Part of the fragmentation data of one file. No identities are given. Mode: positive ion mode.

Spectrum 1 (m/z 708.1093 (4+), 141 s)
195.077 37
195.112 57
212.103 42
216.133 41
217.081 44
226.119 37
231.099 36
240.100 45
240.135 100
313.186 50
378.896 38
442.230 40
831.407 38
845.427 34

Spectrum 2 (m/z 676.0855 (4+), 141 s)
195.076 27
203.102 86
212.105 28
216.136 29
217.080 22
230.113 36
231.098 68
240.098 24
240.134 49
313.187 23
813.387 24
814.379 20
831.385 100
832.392 29

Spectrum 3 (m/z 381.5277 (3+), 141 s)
82.066 21
84.045 19
84.082 59
85.029 100
86.097 97
97.029 40
100.077 26
102.055 11
110.072 12
120.081 17
127.039 24
129.102 70
132.102 21
145.049 12

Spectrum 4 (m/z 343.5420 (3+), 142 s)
72.081 19
84.045 13
84.082 57
86.097 100
87.056 10
88.040 6
110.072 14
129.103 48
130.050 5
133.061 13
136.062 15
136.076 7
157.133 12
263.147 8

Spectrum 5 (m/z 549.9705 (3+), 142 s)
120.081 5
129.102 10
136.062 100
148.060 3
316.938 3
318.897 3
378.894 13
451.999 4
531.953 5
549.974 4

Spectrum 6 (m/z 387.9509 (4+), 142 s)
110.071 23
120.081 16
129.102 69
136.063 100
161.128 8
164.057 21
178.074 7
200.140 8
248.077 15
301.039 7
384.767 10
402.779 57
420.784 25
440.792 8

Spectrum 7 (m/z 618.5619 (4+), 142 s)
183.149 24
185.091 29
187.072 25
195.077 32
222.125 25
226.119 33
230.114 34
240.135 46
301.033 38
328.857 24
405.851 26
462.901 29
558.911 100
601.297 66

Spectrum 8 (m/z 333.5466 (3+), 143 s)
70.066 100
72.081 68
84.045 18
84.082 57
86.097 94
98.985 39
110.072 22
129.103 62
143.118 31
185.166 13
199.179 13
226.155 15
250.880 15
268.889 32

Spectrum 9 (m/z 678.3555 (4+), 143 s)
198.122 31
200.103 54
204.088 23
226.120 100
235.118 66
237.135 28
254.159 23
313.150 28
425.260 25
626.366 84
627.361 39
830.404 26
872.890 22
886.473 23

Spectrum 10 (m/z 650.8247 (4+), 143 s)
185.094 48
195.077 39
195.115 29
213.085 29
240.135 52
258.106 31
285.010 34
295.095 100
301.027 32
323.133 39
359.024 99
712.329 41
730.334 61
731.334 31

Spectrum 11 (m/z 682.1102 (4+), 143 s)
195.112 21
198.122 17
200.102 54
207.123 15
216.728 19
226.119 83
235.118 62
295.138 23
297.157 31
443.748 17
640.380 100
641.374 32
699.365 16
886.473 30

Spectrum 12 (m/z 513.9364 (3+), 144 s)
110.072 76
120.081 46
129.102 100
130.050 19
130.087 34
136.062 25
141.101 22
147.113 28
169.096 24
185.093 15
430.802 16
454.806 29
478.260 34
646.353 20

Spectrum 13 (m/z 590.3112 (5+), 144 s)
212.104 51
213.089 55
217.081 45
230.151 50
231.099 68
240.099 41
240.135 100
313.115 44
400.877 69
426.203 44
494.720 41
690.964 44
859.426 43
872.973 44

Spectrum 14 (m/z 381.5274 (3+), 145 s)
82.065 11
84.045 38
84.081 100
85.029 51
86.097 99
97.029 22
100.076 15
102.055 16
110.072 37
120.082 31
129.102 95
132.101 10
136.062 22
359.033 12

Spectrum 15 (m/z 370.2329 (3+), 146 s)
84.045 22
84.082 56
86.097 100
90.055 26
91.058 25
110.072 26
120.081 18
129.102 41
130.050 14
136.062 29
285.010 28
355.070 12
404.249 17
439.779 13

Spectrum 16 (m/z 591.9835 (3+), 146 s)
129.102 3
136.062 100
378.896 15
451.997 4
531.958 5
549.976 3

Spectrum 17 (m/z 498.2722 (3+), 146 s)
110.072 43
120.066 28
129.102 100
130.087 21
131.082 59
136.062 44
136.076 19
159.077 29
173.128 29
185.093 15
187.144 23
213.122 13
226.154 25
721.394 14

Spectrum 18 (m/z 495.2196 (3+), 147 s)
104.053 30
110.072 31
120.081 100
129.102 63
130.050 25
134.045 19
136.062 26
136.076 20
145.060 15
155.081 26
183.077 13
241.081 18
259.102 19
367.022 13

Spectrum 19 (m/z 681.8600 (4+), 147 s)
200.103 46
208.109 24
216.099 21
226.119 93
235.117 60
254.164 18
295.138 24
297.157 30
462.249 22
640.382 100
641.374 26
672.825 23
768.443 18
886.473 31

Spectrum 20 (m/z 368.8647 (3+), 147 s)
84.045 38
84.082 100
86.097 60
88.040 19
110.072 34
120.081 86
129.102 99
130.050 33
136.062 27
175.118 48
288.203 23
327.078 28
344.978 22
435.273 23

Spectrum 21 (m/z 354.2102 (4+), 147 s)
102.055 8
104.053 27
110.071 11
120.082 15
129.102 75
136.062 9
136.076 13
146.063 13
155.081 8
199.107 9
268.979 15
285.010 100
330.846 44
348.855 9

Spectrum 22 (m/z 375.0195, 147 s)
129.102 100
130.050 9
130.087 8
136.062 14
136.076 10
141.101 10
147.113 13
169.097 9
173.128 9
187.107 26
196.060 7
201.125 10
226.156 8
240.135 13

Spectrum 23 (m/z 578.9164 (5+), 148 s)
239.096 16
285.010 18
286.010 14
299.063 12
313.841 12
329.839 11
330.845 100
348.855 16
355.071 16
356.070 28
357.069 15
407.850 70
425.864 33
560.921 13

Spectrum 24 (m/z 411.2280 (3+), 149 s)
86.097 67
87.056 11
110.071 19
115.087 12
120.081 63
129.103 87
130.050 11
136.061 100
136.076 13
141.103 10
144.083 10
162.091 15
178.035 11
207.112 74

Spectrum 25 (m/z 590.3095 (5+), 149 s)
203.102 38
213.089 47
216.099 45
218.731 40
231.095 37
240.135 89
273.118 65
301.039 35
328.161 100
341.184 36
404.163 41
690.964 47
724.860 38
778.884 36

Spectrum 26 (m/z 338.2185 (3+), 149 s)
72.081 56
84.045 38
84.081 74
86.097 96
102.055 18
110.072 8
120.082 9
129.102 100
141.066 8
143.118 15
147.114 8
175.034 8
226.155 8
246.183 11

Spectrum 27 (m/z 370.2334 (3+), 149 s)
84.045 25
84.082 72
86.097 100
90.055 14
91.058 23
110.072 32
120.081 17
129.055 14
129.102 57
130.050 15
136.062 36
141.103 13
285.010 38
355.072 15

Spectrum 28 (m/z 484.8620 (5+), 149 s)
169.132 43
173.128 65
177.032 86
189.088 76
199.071 57
201.122 46
217.081 84
226.119 46
226.156 42
231.042 100
235.021 45
301.039 56
355.071 62
2271.547 44

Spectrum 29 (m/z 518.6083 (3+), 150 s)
110.072 35
120.082 19
129.102 42
136.062 11
141.101 12
144.101 18
149.046 29
161.127 11
167.057 32
281.053 20
299.063 100
344.976 27
359.025 10
492.285 17

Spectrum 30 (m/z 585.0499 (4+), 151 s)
171.078 41
187.072 44
189.088 55
199.071 33
217.084 45
226.156 47
227.067 100
240.135 51
276.157 32
286.103 30
316.116 47
378.896 52
568.236 27
579.930 43

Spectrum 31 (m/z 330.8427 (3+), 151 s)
70.066 23
72.081 8
84.045 5
84.082 18
86.097 18
98.985 100
104.053 5
110.072 3
120.081 7
129.102 16
136.062 4
147.113 4
174.991 5
176.989 7

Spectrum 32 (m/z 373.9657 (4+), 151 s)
104.053 10
110.071 5
114.055 9
120.080 11
129.102 100
130.087 9
130.106 5
136.062 5
136.076 10
147.113 8
181.060 5
201.122 5
285.011 5
499.299 4

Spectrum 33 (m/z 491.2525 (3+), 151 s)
104.053 61
110.072 25
112.088 25
115.087 26
129.102 64
141.103 25
146.063 52
169.096 32
329.183 23
365.177 29
386.693 42
422.691 100
423.186 26
628.374 56

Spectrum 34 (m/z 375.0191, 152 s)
129.102 100
130.050 4
130.086 9
130.106 12
136.064 8
136.076 9
141.101 5
147.113 7
181.060 4
196.060 4
201.122 7
227.620 5
240.135 8
301.033 4

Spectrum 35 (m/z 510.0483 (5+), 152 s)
175.119 18
202.090 18
209.092 22
244.131 100
263.147 33
287.151 37
301.033 19
385.221 38
511.769 22
513.313 27
537.280 19
540.031 18
597.297 38
601.551 29

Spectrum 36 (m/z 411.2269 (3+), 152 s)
86.097 71
101.071 10
102.055 9
110.071 21
115.087 12
120.080 51
129.102 85
130.050 11
136.062 100
136.076 15
141.101 12
155.081 10
207.113 61
226.156 12

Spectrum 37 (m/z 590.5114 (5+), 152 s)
203.102 74
213.089 52
217.225 47
231.099 53
240.135 100
241.129 54
272.161 64
328.161 96
400.877 81
437.208 61
539.776 48
690.964 62
804.711 49
1961.045 49

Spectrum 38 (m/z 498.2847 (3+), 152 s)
110.072 12
114.055 14
120.082 9
127.086 6
129.102 100
130.087 6
130.106 6
136.062 17
136.076 20
143.118 7
147.113 7
155.081 6
201.122 7
226.156 7

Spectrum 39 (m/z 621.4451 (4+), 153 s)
231.076 27
329.837 13
330.845 73
348.855 12
366.916 19
407.850 53
425.862 16
446.885 39
447.891 11
464.895 36
475.880 23
560.921 100
561.920 15
578.925 18

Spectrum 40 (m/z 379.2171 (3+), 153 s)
84.045 34
84.081 100
86.097 46
90.055 21
110.071 24
120.082 34
129.102 82
130.065 22
130.087 27
136.062 59
147.113 24
183.149 24
298.930 39
316.938 72

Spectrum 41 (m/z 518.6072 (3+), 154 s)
110.071 19
120.080 13
129.102 28
136.062 9
141.102 8
144.101 9
149.046 28
167.055 32
225.042 8
281.049 20
283.027 9
299.063 100
300.060 9
344.978 29

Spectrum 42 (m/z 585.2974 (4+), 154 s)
171.111 19
210.125 21
216.686 20
226.119 26
226.156 22
227.068 41
240.135 24
301.027 25
422.738 71
423.243 29
582.291 30
713.391 25
844.482 100
845.480 46

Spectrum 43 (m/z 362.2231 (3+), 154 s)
84.045 35
84.082 77
86.097 100
102.055 21
110.072 35
115.087 12
118.086 33
120.081 25
129.102 50
136.062 14
141.103 11
169.134 12
173.128 11
251.094 9

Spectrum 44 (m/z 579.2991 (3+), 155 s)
120.080 70
127.087 16
129.102 44
136.062 100
147.113 18
155.081 47
294.184 19
330.845 83
407.852 37
425.863 15
448.256 31
579.302 46
753.376 23
831.407 14

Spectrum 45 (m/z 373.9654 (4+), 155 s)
104.053 6
110.072 7
114.055 9
120.081 11
129.102 100
130.087 7
130.106 5
136.062 8
136.075 10
147.113 8
201.122 5
226.156 7
285.012 9
355.071 7

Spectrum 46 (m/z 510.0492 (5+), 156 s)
226.119 39
263.147 100
287.151 49
385.221 45
507.262 35
511.769 98
513.313 37
537.293 42
573.286 35
597.297 39
601.297 56
601.804 59
675.682 45
714.374 39

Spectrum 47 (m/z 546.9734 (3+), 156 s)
115.087 9
120.080 10
127.087 30
129.102 100
136.062 18
136.076 31
148.060 11
155.081 16
173.055 9
226.156 47
235.118 8
325.226 7
382.244 8
472.278 13

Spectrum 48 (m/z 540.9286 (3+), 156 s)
115.050 11
120.080 8
127.087 7
129.102 62
130.050 10
136.062 100
141.101 7
155.081 10
157.061 10
183.112 8
200.140 12
202.080 14
384.929 6
822.346 10

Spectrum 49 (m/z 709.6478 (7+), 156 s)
344.126 31
397.836 47
398.817 59
416.830 87
477.802 37
478.779 100
488.785 31
495.785 35
1309.917 30
1548.478 36
1638.857 32

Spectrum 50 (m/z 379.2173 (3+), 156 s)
84.045 43
84.082 100
86.097 28
87.056 45
129.102 56
130.066 58
130.087 52
147.113 49
159.092 20
169.075 29
170.061 26
183.149 57
357.249 22
479.275 23

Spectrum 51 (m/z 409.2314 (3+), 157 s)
86.097 50
110.072 13
115.087 7
120.081 21
127.087 16
129.102 100
130.050 6
136.062 14
155.081 11
175.034 7
187.107 6
226.156 36
343.237 7
487.290 14

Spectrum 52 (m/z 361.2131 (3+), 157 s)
84.045 16
84.081 85
86.097 97
102.055 11
110.072 19
118.086 13
120.081 15
127.086 26
129.102 100
155.081 17
199.108 25
201.122 19
226.156 18
227.104 26

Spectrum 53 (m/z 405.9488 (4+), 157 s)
120.081 14
129.102 50
130.050 18
130.087 9
136.062 13
156.085 17
156.102 13
157.070 8
162.023 27
174.096 14
179.050 13
216.068 8
259.110 100
331.134 9

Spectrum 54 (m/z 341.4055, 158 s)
120.081 19
129.102 90
130.065 60
132.081 37
136.062 28
147.113 22
160.042 20
169.075 39
170.059 100
175.119 37
183.149 54
254.159 24
263.146 33
301.139 25

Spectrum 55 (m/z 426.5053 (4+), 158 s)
120.082 37
129.102 100
130.066 44
136.062 24
159.092 23
175.119 38
177.032 47
183.149 27
194.030 34
200.931 31
297.057 34
330.844 27
462.804 63
463.308 42

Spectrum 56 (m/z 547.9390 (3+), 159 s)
115.087 22
127.087 26
129.066 14
129.102 100
136.062 48
136.076 22
150.059 12
155.081 22
226.119 16
226.155 35
270.664 10
590.307 10
749.390 13
833.392 10

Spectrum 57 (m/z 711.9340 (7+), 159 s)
355.164 70
360.123 100
368.195 49
424.217 90
442.217 62
543.279 57
585.244 81
638.350 55
656.366 65
657.360 53
777.905 92
779.375 49
913.452 63
1042.526 54

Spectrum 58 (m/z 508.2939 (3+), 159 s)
110.072 5
120.080 16
129.102 43
136.062 100
169.134 8
171.114 8
217.132 12
226.156 17
245.129 12
272.161 6
348.072 5
378.896 5
410.026 9
428.031 5

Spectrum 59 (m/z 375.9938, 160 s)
130.050 87
136.062 50
136.076 53
141.103 38
155.081 46
155.119 58
157.061 45
175.118 100
183.114 74
196.060 45
199.071 40
200.140 53
211.109 39
274.187 67

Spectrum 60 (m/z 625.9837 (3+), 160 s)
129.102 100
136.062 44
155.081 20
157.061 20
175.118 18
183.112 10
185.056 12
200.139 21
202.081 39
211.106 11
228.133 18
933.454 16
1077.493 16
1206.537 16

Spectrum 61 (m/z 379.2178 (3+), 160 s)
84.045 40
84.082 100
86.097 29
87.056 47
129.102 59
130.065 63
130.087 49
147.113 51
159.092 22
169.075 36
170.059 28
183.149 62
357.250 24
479.275 23

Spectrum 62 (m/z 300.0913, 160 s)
61.011 4
136.062 100
137.066 33

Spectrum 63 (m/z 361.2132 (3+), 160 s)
84.045 16
84.082 81
86.097 81
110.072 19
118.087 10
120.081 16
127.086 21
129.102 100
155.081 16
183.112 13
199.107 26
201.124 13
226.156 10
227.104 25

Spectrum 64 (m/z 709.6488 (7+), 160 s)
344.126 96
397.836 52
398.817 74
402.779 41
416.830 91
477.791 44
478.779 100
495.797 49
562.264 48
656.348 47
826.437 40
945.478 41
2306.462 44
4525.002 58

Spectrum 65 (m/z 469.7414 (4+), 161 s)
155.081 63
155.118 54
157.061 75
175.119 95
183.112 89
199.071 41
200.139 80
202.084 75
228.133 60
256.093 39
274.187 43
539.264 100
539.761 52
933.460 60

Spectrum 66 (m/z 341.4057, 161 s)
129.102 87
130.065 100
169.076 55
170.059 74
175.119 61
183.149 51
197.101 23
198.095 26
225.065 26
226.119 21
254.159 26
260.617 22
263.147 21
293.690 33

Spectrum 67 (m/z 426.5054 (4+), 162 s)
129.102 70
130.065 61
136.062 100
159.092 30
169.075 27
170.059 20
175.119 48
177.032 22
183.149 41
462.804 93
463.308 58
463.810 19
468.292 22
468.630 25

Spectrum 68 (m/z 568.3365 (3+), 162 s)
129.102 100
130.065 26
136.062 50
136.076 27
159.092 25
175.119 26
183.149 32
273.136 32
378.896 84
393.919 46
457.234 24
568.340 82
623.887 23
779.402 30

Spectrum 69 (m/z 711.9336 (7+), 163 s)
355.164 56
360.124 100
368.195 67
424.217 66
431.158 44
442.227 87
496.200 45
525.266 45
585.261 95
638.350 52
778.394 68
830.893 50
831.407 50
913.452 47

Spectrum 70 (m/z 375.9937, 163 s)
130.051 70
136.062 38
136.076 37
141.101 36
155.081 49
155.118 52
157.061 35
175.119 100
183.114 63
196.060 39
200.140 43
211.109 42
226.156 35
274.186 59

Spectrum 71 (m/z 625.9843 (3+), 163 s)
129.102 100
136.062 25
155.081 14
157.062 14
175.119 14
183.112 12
185.056 9
200.140 14
202.081 33
228.133 8
284.124 8
933.454 12
1077.493 9
1206.582 8

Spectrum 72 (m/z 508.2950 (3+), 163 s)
110.072 5
120.081 8
129.102 23
136.062 100
169.134 4
171.114 4
217.134 4
226.156 7
245.129 4
348.071 4
378.898 4
410.026 9
428.041 4

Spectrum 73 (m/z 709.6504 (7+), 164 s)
344.126 100
355.163 64
415.160 51
424.218 56
442.230 63
543.278 43
544.202 69
585.256 91
656.367 60
716.270 43
773.892 42
830.896 56
831.405 62
916.360 50

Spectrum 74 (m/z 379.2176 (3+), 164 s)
84.045 44
84.081 100
86.097 69
87.056 27
110.072 21
120.081 19
129.102 74
130.065 30
130.087 27
136.062 36
147.113 24
183.149 31
298.930 29
316.938 52

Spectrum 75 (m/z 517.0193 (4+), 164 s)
147.077 50
169.097 14
173.128 15
183.114 16
183.149 22
185.093 20
186.125 20
191.119 100
195.077 15
219.114 21
226.156 19
345.894 23
350.145 15
457.801 18

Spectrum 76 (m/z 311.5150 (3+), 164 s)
70.066 100
72.081 12
74.061 7
84.081 48
86.097 20
104.053 31
110.071 10
120.081 26
129.102 60
130.087 12
136.075 7
147.113 13
207.112 7
226.155 12

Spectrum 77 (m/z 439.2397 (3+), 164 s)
110.071 26
115.050 17
120.081 21
129.102 100
130.087 14
136.062 10
147.113 10
155.081 13
157.060 14
183.112 11
200.140 11
202.084 11
387.136 9
646.320 18

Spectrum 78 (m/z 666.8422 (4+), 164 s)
187.072 31
189.088 32
199.071 29
215.103 18
217.081 31
227.068 100
240.135 30
245.075 20
258.106 24
286.103 28
288.119 22
316.116 70
359.025 18
387.151 21

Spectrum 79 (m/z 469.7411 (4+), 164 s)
130.050 56
136.062 52
136.076 37
155.082 58
157.061 61
175.119 86
183.112 100
183.149 58
200.139 68
202.081 74
228.132 58
244.163 87
539.264 90
933.454 42

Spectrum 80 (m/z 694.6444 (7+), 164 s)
337.148 37
344.126 100
355.164 54
415.163 38
424.218 55
442.227 49
543.266 34
544.198 57
585.241 99
656.369 47
716.284 30
769.381 34
778.394 47
787.330 31

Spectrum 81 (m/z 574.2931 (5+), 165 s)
201.088 32
209.091 29
213.088 83
215.140 43
226.119 100
240.134 56
241.081 25
244.130 34
258.111 19
344.126 27
585.260 73
586.248 22
716.284 22
800.391 20

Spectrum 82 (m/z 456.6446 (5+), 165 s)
171.078 29
184.108 28
185.093 25
197.128 24
201.088 29
209.091 47
213.088 87
215.140 35
219.083 22
226.119 100
226.156 33
240.134 46
244.131 35
344.126 22

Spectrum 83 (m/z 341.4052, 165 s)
129.102 63
130.065 100
159.092 19
169.075 57
170.061 53
175.118 62
183.149 46
191.088 19
198.095 23
199.085 20
225.064 27
226.119 22
254.163 22
293.690 32

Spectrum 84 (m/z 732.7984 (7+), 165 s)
351.167 46
355.164 56
415.163 45
424.217 90
480.188 66
544.205 58
585.259 60
586.263 54
619.293 100
654.331 51
716.284 49
801.170 46
830.893 62
831.407 65

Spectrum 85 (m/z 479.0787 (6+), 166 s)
197.128 38
201.089 32
209.092 40
213.088 100
215.140 67
226.119 87
226.156 45
230.114 21
240.134 51
241.080 46
244.131 35
331.129 22
344.126 25
456.208 43

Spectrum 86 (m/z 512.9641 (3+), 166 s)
110.071 12
120.080 51
129.102 100
136.062 15
141.101 10
169.097 10
169.134 21
171.114 22
197.128 16
199.107 13
217.132 24
219.149 13
226.156 37
245.129 26

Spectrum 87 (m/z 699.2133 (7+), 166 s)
387.152 64
1256.347 71
2651.795 83
3901.781 100
4176.030 73

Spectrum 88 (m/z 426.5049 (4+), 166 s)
129.102 58
130.065 61
136.062 59
159.092 26
169.075 25
170.059 22
175.119 46
183.149 41
326.160 16
462.805 100
463.308 56
468.294 20
468.630 23
697.446 21

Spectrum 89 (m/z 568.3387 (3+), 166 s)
129.102 100
130.065 17
136.062 25
159.092 23
175.119 27
183.150 20
273.133 17
378.896 50
393.919 29
457.234 22
568.342 55
623.883 24
624.386 14
779.398 14

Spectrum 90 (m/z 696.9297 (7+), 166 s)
342.127 87
355.157 78
367.158 60
378.888 56
424.217 100
442.237 77
480.222 63
585.244 82
763.754 57
823.689 63
897.454 58
1255.057 54
2433.998 56
2668.586 65

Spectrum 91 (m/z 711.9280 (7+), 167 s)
355.163 63
360.123 81
373.174 50
424.220 68
442.229 75
514.263 46
543.284 56
560.194 44
585.241 100
656.366 52
778.394 56
830.924 69
831.401 74
913.482 49

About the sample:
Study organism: Rattus norvegicus
Acquired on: Thermo Q Exactive HF-X Orbitrap
Method: positive ion mode, reversed phase HSS T3
Sample: chromatography: Reversed phase; ACQUITY UPLC HSS T3 (100 x 2.1mm,1.8um); material: Rat H9C2 cell line
Dataset: The metabolic effects of succinylation and desuccinylation of HADHB at lysine 292
